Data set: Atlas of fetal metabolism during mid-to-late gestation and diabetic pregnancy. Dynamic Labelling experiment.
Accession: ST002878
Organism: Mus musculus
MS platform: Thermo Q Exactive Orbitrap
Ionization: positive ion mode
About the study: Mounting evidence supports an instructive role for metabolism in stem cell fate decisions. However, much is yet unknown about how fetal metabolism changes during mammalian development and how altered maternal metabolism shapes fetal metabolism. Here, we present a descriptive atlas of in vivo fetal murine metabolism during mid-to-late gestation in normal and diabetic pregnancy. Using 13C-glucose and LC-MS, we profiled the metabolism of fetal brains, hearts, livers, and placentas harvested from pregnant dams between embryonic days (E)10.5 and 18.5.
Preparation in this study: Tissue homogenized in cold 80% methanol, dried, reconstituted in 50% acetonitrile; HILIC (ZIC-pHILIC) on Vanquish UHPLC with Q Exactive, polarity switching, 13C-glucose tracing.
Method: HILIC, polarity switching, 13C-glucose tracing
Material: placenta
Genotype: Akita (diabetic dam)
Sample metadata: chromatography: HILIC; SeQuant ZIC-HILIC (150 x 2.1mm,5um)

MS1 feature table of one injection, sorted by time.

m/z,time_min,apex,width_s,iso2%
198.036,7.39,3.8e4,25,-
227.113,7.39,3.2e4,12,-
130.159,7.39,2.3e4,19,-
319.569,7.39,1.7e4,19,-
443.091,7.44,7.0e4,19,-
421.109,7.44,6.7e4,15,-
412.111,7.44,3.9e4,22,-
285.118,7.44,2.8e4,16,-
214.006,7.44,2.6e4,12,-
263.053,7.44,2.4e4,32,-
164.116,7.44,2.4e4,16,-
271.102,7.44,2.1e4,22,-
186.123,7.44,2.1e4,169,-
198.123,7.44,2.0e4,25,-
224.027,7.44,2.0e4,25,-
353.051,7.44,1.8e4,22,-
650.199,7.44,1.7e4,15,-
160.097,7.44,1.4e4,85,-
120.090,7.44,1.2e4,38,-
162.956,7.44,1.1e4,19,-
76.040,7.49,6.0e4,12,-
340.028,7.49,5.8e4,22,-
480.098,7.49,3.5e4,12,-
205.126,7.49,3.2e4,19,-
158.117,7.49,3.0e4,28,-
502.080,7.49,2.9e4,16,-
856.615,7.49,2.9e4,22,-
184.093,7.49,2.6e4,16,-
112.108,7.49,2.5e4,25,-
319.015,7.49,2.5e4,22,-
399.128,7.49,2.4e4,12,-
244.165,7.49,2.1e4,35,-
856.452,7.49,1.9e4,22,-
128.082,7.49,1.9e4,16,-
384.114,7.49,1.8e4,22,-
116.107,7.49,1.6e4,91,-
166.062,7.49,1.6e4,19,-
310.175,7.49,1.3e4,12,-
280.262,7.49,1.1e4,62,-
86.097,7.54,7.2e4,41,-
100.022,7.54,3.9e4,16,-
138.055,7.54,2.7e4,25,-
790.723,7.54,2.4e4,22,-
268.029,7.54,2.3e4,22,-
141.113,7.54,1.7e4,249,-
495.118,7.54,1.6e4,16,-
188.008,7.54,1.5e4,19,-
790.799,7.54,1.5e4,19,-
790.568,7.54,1.3e4,19,-
250.056,7.54,1.2e4,22,-
166.026,7.54,1.0e4,16,-
228.036,7.59,9.7e4,25,-
284.031,7.59,6.7e4,31,-
335.062,7.59,6.5e4,22,-
106.086,7.59,5.7e4,19,-
383.055,7.59,4.8e4,13,-
212.105,7.59,3.7e4,22,-
541.186,7.59,3.6e4,19,-
578.225,7.59,3.4e4,12,-
264.047,7.59,2.4e4,25,-
168.963,7.59,2.3e4,25,-
449.086,7.59,2.3e4,16,-
308.578,7.59,2.1e4,16,-
423.181,7.59,1.6e4,16,-
473.136,7.59,1.3e4,16,-
80.973,7.59,1.3e4,19,-
118.089,7.59,1.3e4,25,-
358.105,7.59,1.2e4,16,-
199.990,7.64,4.6e4,16,-
400.049,7.64,4.3e4,13,-
374.094,7.64,4.0e4,22,-
405.036,7.64,2.5e4,13,-
673.348,7.64,2.4e4,22,-
263.048,7.64,2.4e4,25,-
228.195,7.64,1.9e4,555,-
482.196,7.64,1.9e4,16,-
112.076,7.64,1.3e4,81,-
114.119,7.64,1.1e4,208,-
166.107,7.64,1.0e4,56,-
80.050,7.64,1.0e4,22,-
96.089,7.64,1.0e4,177,-
536.163,7.64,7.2e3,26,-
101.060,7.70,9.0e4,19,-
100.076,7.70,7.8e4,29,-
140.010,7.70,6.7e4,23,-
216.984,7.70,6.5e4,16,-
238.091,7.70,4.5e4,19,-
504.178,7.70,4.2e4,19,-
272.171,7.70,4.0e4,29,-
205.081,7.70,3.5e4,29,-
133.061,7.70,3.4e4,22,-
146.165,7.70,3.3e4,38,-
378.068,7.70,3.0e4,23,-
161.128,7.70,2.4e4,23,-
298.100,7.70,2.4e4,19,-
338.181,7.70,2.3e4,16,-
310.112,7.70,2.2e4,19,-
238.966,7.70,2.1e4,16,-
381.149,7.70,1.9e4,13,-
164.091,7.70,1.9e4,22,-
